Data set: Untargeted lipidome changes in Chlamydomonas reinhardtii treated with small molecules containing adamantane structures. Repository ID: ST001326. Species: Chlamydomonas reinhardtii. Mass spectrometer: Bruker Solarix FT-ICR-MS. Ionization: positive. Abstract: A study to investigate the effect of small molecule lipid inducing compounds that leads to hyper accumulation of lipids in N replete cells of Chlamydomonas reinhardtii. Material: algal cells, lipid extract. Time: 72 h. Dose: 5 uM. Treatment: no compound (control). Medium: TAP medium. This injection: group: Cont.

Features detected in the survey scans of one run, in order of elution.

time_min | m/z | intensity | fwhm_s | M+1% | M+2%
24.96 | 1924.211 | 3.0e6 | 21 | - | -
24.96 | 871.185 | 2.6e6 | 13 | - | -
24.97 | 469.311 | 1.7e6 | 9 | 54 | -
24.98 | 893.487 | 5.9e6 | 7 | - | -
24.98 | 1928.350 | 4.2e6 | 21 | - | -
24.98 | 1578.047 | 3.6e6 | 15 | - | -
24.98 | 1467.029 | 2.5e6 | 14 | 62 | -
24.98 | 1603.056 | 2.4e6 | 13 | - | -
24.98 | 940.640 | 2.4e6 | 6 | - | -
24.98 | 1488.006 | 2.3e6 | 15 | - | -
24.99 | 938.480 | 4.6e6 | 9 | 57 | 19
24.99 | 1436.069 | 4.1e6 | 11 | 107 | -
24.99 | 663.439 | 3.8e6 | 13 | 40 | -
24.99 | 353.279 | 3.0e6 | 20 | - | -
24.99 | 469.291 | 2.9e6 | 9 | 53 | -
25.00 | 964.666 | 4.0e6 | 9 | - | -
25.00 | 964.563 | 3.1e6 | 8 | 59 | -
25.00 | 612.530 | 2.2e6 | 9 | 41 | -
25.00 | 353.303 | 1.9e6 | 8 | 40 | -
25.00 | 705.511 | 1.9e6 | 7 | - | -
25.01 | 290.535 | 6.0e6 | 4 | - | -
25.01 | 435.843 | 5.7e6 | 2 | - | -
25.01 | 939.656 | 4.9e6 | 5 | 35 | -
25.01 | 1407.951 | 3.6e6 | 13 | 104 | 59
25.01 | 1092.636 | 2.6e6 | 3 | - | -
25.01 | 754.544 | 2.6e6 | 6 | 55 | -
25.01 | 1489.011 | 2.1e6 | 8 | 76 | -
25.01 | 290.882 | 2.0e6 | 5 | - | -
25.01 | 577.490 | 1.9e6 | 5 | - | -
25.01 | 1579.047 | 1.9e6 | 12 | - | -
25.01 | 748.526 | 1.7e6 | 6 | 57 | -
25.02 | 764.598 | 3.7e6 | 8 | 51 | -
25.02 | 436.322 | 2.0e6 | 11 | - | -
25.02 | 1435.954 | 1.9e6 | 5 | - | -
25.04 | 893.517 | 6.4e6 | 10 | 68 | 41
25.04 | 760.581 | 5.1e6 | 5 | 23 | -
25.04 | 743.526 | 5.0e6 | 5 | 29 | -
25.04 | 1466.028 | 2.8e6 | 10 | - | -
25.04 | 965.669 | 2.4e6 | 10 | 46 | -
25.04 | 791.615 | 1.7e6 | 5 | - | -
25.04 | 353.780 | 1.7e6 | 19 | - | -
25.05 | 1613.021 | 5.9e6 | 15 | 105 | 64
25.06 | 1094.712 | 4.2e6 | 11 | 61 | -
25.06 | 744.494 | 1.9e6 | 4 | - | -
25.06 | 895.433 | 1.8e6 | 16 | - | -
25.06 | 1600.018 | 1.8e6 | 13 | 80 | -
25.06 | 1181.021 | 1.7e6 | 13 | - | -
25.07 | 647.446 | 7.5e6 | 9 | 40 | -
25.07 | 871.247 | 4.3e6 | 7 | - | -
25.07 | 798.615 | 3.0e6 | 7 | 54 | -
25.08 | 1936.681 | 5.8e6 | 21 | - | -
25.08 | 612.545 | 5.0e6 | 15 | - | -
25.08 | 565.557 | 2.5e6 | 7 | - | -
25.08 | 900.566 | 2.1e6 | 13 | - | -
25.09 | 1214.036 | 1.9e6 | 9 | 43 | -
25.10 | 353.271 | 7.6e6 | 14 | 46 | -
25.10 | 756.543 | 5.8e6 | 8 | 60 | -
25.10 | 764.533 | 3.2e6 | 15 | - | -
25.10 | 577.507 | 3.0e6 | 14 | 47 | -
25.10 | 1613.832 | 1.7e6 | 10 | - | -
25.11 | 798.604 | 3.5e6 | 9 | 58 | -
25.11 | 235.509 | 2.6e6 | 14 | 44 | -
25.11 | 612.506 | 2.4e6 | 7 | 50 | -
25.11 | 1182.025 | 2.1e6 | 13 | 47 | -
25.11 | 871.707 | 1.9e6 | 11 | - | -
25.11 | 663.416 | 1.8e6 | 7 | 52 | -
25.12 | 764.580 | 5.3e6 | 9 | 52 | -
25.12 | 647.416 | 4.9e6 | 6 | 35 | -
25.12 | 613.549 | 2.2e6 | 14 | - | -
25.12 | 900.477 | 1.9e6 | 14 | - | -
25.12 | 647.365 | 1.8e6 | 11 | - | -
25.14 | 728.507 | 1.9e6 | 6 | - | -
25.15 | 353.266 | 7.1e6 | 10 | 48 | -
25.15 | 1207.034 | 3.3e6 | 12 | 86 | 44
25.15 | 366.302 | 3.3e6 | 7 | - | -
25.15 | 732.369 | 2.7e6 | 11 | 41 | -
25.15 | 798.552 | 2.7e6 | 14 | 72 | -
25.15 | 1213.034 | 1.9e6 | 19 | - | -
25.15 | 1439.060 | 1.9e6 | 9 | - | -
25.16 | 565.553 | 3.4e6 | 11 | 40 | -
25.16 | 1161.049 | 1.7e6 | 10 | - | -
25.17 | 244.191 | 3.1e6 | 7 | - | -
25.17 | 647.478 | 2.7e6 | 5 | - | -
25.17 | 647.400 | 2.2e6 | 11 | - | -
25.17 | 1336.660 | 2.0e6 | 10 | 360 | -
25.17 | 1337.663 | 1.7e6 | 10 | 344 | -
25.18 | 1928.372 | 4.2e6 | 5 | - | -
25.18 | 780.536 | 2.3e6 | 17 | 52 | -
25.18 | 1227.966 | 2.1e6 | 15 | 79 | 46
25.18 | 253.197 | 1.9e6 | 3 | - | -
25.19 | 601.507 | 5.6e6 | 13 | - | -
25.19 | 858.633 | 4.0e6 | 10 | 73 | -
25.19 | 601.478 | 2.5e6 | 5 | 45 | -
25.19 | 858.495 | 1.9e6 | 15 | 66 | -
25.19 | 780.494 | 1.9e6 | 16 | - | -
25.19 | 1130.084 | 1.8e6 | 10 | 74 | -
25.19 | 1160.049 | 1.7e6 | 12 | - | -
25.21 | 1932.526 | 5.1e6 | 7 | - | -
25.21 | 790.617 | 3.9e6 | 4 | - | -
25.21 | 858.560 | 3.6e6 | 16 | 60 | -
